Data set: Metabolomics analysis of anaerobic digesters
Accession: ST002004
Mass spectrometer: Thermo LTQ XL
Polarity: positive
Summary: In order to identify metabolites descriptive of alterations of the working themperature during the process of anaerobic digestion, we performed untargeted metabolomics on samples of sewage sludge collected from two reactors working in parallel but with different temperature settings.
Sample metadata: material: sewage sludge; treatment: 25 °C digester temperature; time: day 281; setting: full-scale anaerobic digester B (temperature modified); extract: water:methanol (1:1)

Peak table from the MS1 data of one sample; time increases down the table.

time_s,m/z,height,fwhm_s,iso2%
345,205.118,1.2e4,22,-
346,318.300,4.8e4,31,-
346,166.097,8.1e3,23,-
347,88.075,2.2e5,9,-
347,287.117,9.5e4,23,-
347,182.948,2.1e4,15,-
347,386.238,2.0e4,45,-
347,331.046,1.1e4,21,-
348,64.015,3.9e5,5,-
348,513.203,8.0e4,24,-
348,111.066,3.8e4,20,-
348,83.060,2.9e4,17,-
348,228.092,2.0e4,10,-
348,228.103,1.8e4,8,-
348,397.295,9.9e3,12,-
348,96.921,9.9e3,20,-
349,113.071,1.5e4,13,-
349,104.992,1.4e4,17,-
349,166.974,1.3e4,36,-
349,459.350,9.5e3,18,-
349,181.028,2.0e4,9,-
349,433.283,1.6e4,14,-
349,112.016,1.4e4,13,-
350,112.046,2.6e4,14,-
350,315.084,1.2e4,10,-
350,520.332,9.2e3,5,-
350,200.237,8.2e3,34,-
351,140.001,2.1e4,30,-
351,455.202,1.5e4,10,-
351,317.030,1.2e4,12,-
351,124.087,8.6e3,8,-
352,113.047,2.5e4,14,-
352,229.095,1.4e4,10,-
352,81.044,9.5e3,18,-
352,380.150,9.3e3,20,-
353,88.075,1.9e5,4,-
353,258.181,2.0e4,26,-
353,371.052,1.0e4,30,-
353,330.336,9.4e3,14,-
355,60.044,2.5e5,4,-
355,390.036,1.2e4,17,-
355,112.058,9.3e3,19,-
355,373.350,8.0e3,20,-
356,244.263,2.6e4,30,-
356,455.176,2.2e4,20,-
356,286.108,1.2e4,10,-
356,325.072,9.0e3,16,-
356,515.199,8.8e3,14,-
357,432.280,5.6e4,45,-
357,457.194,3.2e4,22,-
357,111.066,2.5e4,9,-
357,104.992,2.5e4,9,-
357,228.093,2.0e4,16,-
357,113.047,1.9e4,12,-
357,105.042,1.5e4,29,-
357,96.921,1.2e4,26,-
357,164.106,8.9e3,20,-
358,228.104,1.7e4,15,-
358,268.051,1.2e4,29,-
359,379.147,4.8e4,31,-
359,83.060,2.5e4,13,-
359,286.119,1.8e4,4,-
359,453.209,1.4e4,21,-
359,228.108,9.8e3,10,-
359,228.087,9.2e3,9,-
359,114.066,8.8e3,28,-
359,64.015,3.8e5,5,-
359,553.209,2.0e4,26,-
359,228.102,1.9e4,25,-
359,496.197,1.9e4,24,-
359,455.171,1.7e4,14,-
359,200.023,1.6e4,8,-
359,230.102,1.1e4,30,-
359,114.091,8.8e3,11,-
359,455.219,8.5e3,12,-
360,339.141,1.8e5,22,-
360,287.154,1.1e4,29,-
360,493.143,9.5e3,14,-
361,165.113,2.6e4,11,-
361,535.200,1.4e4,10,-
361,229.095,1.2e4,15,-
361,95.024,8.3e3,15,-
362,495.193,9.8e4,24,-
362,246.242,1.4e4,24,-
363,266.053,1.7e5,30,-
364,112.895,1.8e4,48,-
364,326.066,9.8e3,17,-
365,64.015,3.0e5,5,-
366,268.098,1.8e4,26,-
367,477.309,1.5e4,4,-
368,250.079,2.9e4,23,-
368,455.202,2.2e4,17,-
368,459.350,1.2e4,89,-
368,113.071,1.1e4,26,-
368,455.158,1.0e4,9,-
368,455.163,8.9e3,8,-
368,451.193,8.5e3,11,-
368,64.015,2.5e5,10,-
368,104.992,4.6e4,4,-
368,112.048,3.9e4,10,-
368,455.171,1.8e4,5,-
368,168.933,1.1e4,14,-
369,120.966,1.6e4,21,-
369,430.264,1.3e4,18,-
370,286.150,9.5e4,23,-
370,165.109,2.4e4,14,-
370,124.086,2.0e4,60,-
370,430.266,8.2e3,11,-
371,112.054,1.8e4,23,-
371,345.176,8.9e3,20,-
371,512.414,8.1e3,12,-
373,341.156,2.5e4,21,-
373,455.177,1.2e4,8,-
373,268.099,1.0e4,8,-
373,526.430,1.0e4,30,-
373,394.352,8.2e3,31,-
374,254.175,4.9e4,17,-
374,190.012,2.0e4,30,-
374,307.063,1.9e4,21,-
374,120.966,1.7e4,32,-
376,453.328,1.3e4,21,-
376,453.332,1.1e4,8,-
376,269.101,9.6e3,46,-
377,60.044,2.8e5,23,-
377,287.116,3.7e4,16,-
377,512.398,3.7e4,14,-
377,290.085,3.1e4,21,-
377,498.400,1.2e4,21,-
377,435.250,1.1e4,43,-
377,308.058,1.0e4,33,-
378,448.275,1.7e4,10,-
378,469.203,1.7e4,26,-
378,325.072,8.0e3,19,-
379,153.053,1.6e4,33,-
380,306.059,1.6e5,29,-
380,326.378,1.3e5,7,-
380,511.395,1.2e5,14,-
380,511.188,1.5e4,13,-
381,104.992,2.6e4,14,-
381,136.940,1.3e4,12,-
382,165.109,3.2e4,6,-
383,60.044,2.8e5,5,-
383,476.305,7.1e4,18,-
383,503.376,9.2e3,42,-
384,360.222,2.6e4,26,-
384,326.157,2.0e4,17,-
384,363.141,1.3e4,35,-
384,344.227,8.9e3,43,-
385,471.182,6.8e4,26,-
385,497.234,2.5e4,18,-
385,245.096,1.5e4,24,-
386,60.044,3.2e5,8,-
386,231.251,2.1e4,16,-
386,523.302,1.1e4,26,-
386,81.044,7.9e3,15,-
387,164.113,1.7e4,10,-
387,270.315,3.0e4,8,-
387,381.152,1.5e4,15,-
388,101.071,2.6e5,12,-
388,230.247,2.2e5,15,-
388,332.331,3.2e4,11,-
388,487.177,2.4e4,7,-
388,356.388,2.4e4,8,-
388,83.060,1.5e4,21,-
388,266.074,8.8e3,15,-
389,244.092,2.0e5,23,-
389,333.334,1.3e4,7,-
389,302.145,1.1e4,9,-
389,129.066,8.5e3,9,-
390,111.066,3.1e4,12,-
391,406.202,1.3e5,35,-
391,342.212,3.3e4,32,-
391,282.048,2.6e4,21,-
391,113.071,1.0e4,20,-
391,370.331,9.7e3,6,-
391,218.211,9.3e3,10,-
392,290.268,3.1e5,8,-
392,79.989,3.0e5,9,-
392,74.096,5.6e4,39,-
392,328.320,3.9e4,34,-
392,183.062,1.0e4,40,-
392,170.128,9.6e3,7,-
394,146.093,1.0e4,8,-
394,482.407,8.0e3,10,-
395,101.071,2.4e5,3,-
395,407.205,2.9e4,26,-
395,274.237,1.9e4,22,-
395,400.356,1.4e4,13,-
395,216.159,1.0e4,15,-
396,60.044,2.8e5,5,-
396,112.895,1.8e4,27,-
396,114.091,1.6e4,15,-
396,223.074,9.5e3,18,-
396,491.319,8.4e3,17,-
397,358.342,1.6e5,10,-
397,274.265,5.5e4,5,-
397,274.256,1.9e4,17,-
397,275.283,1.0e4,5,-
397,474.290,1.1e4,37,-
398,79.989,2.6e5,5,-
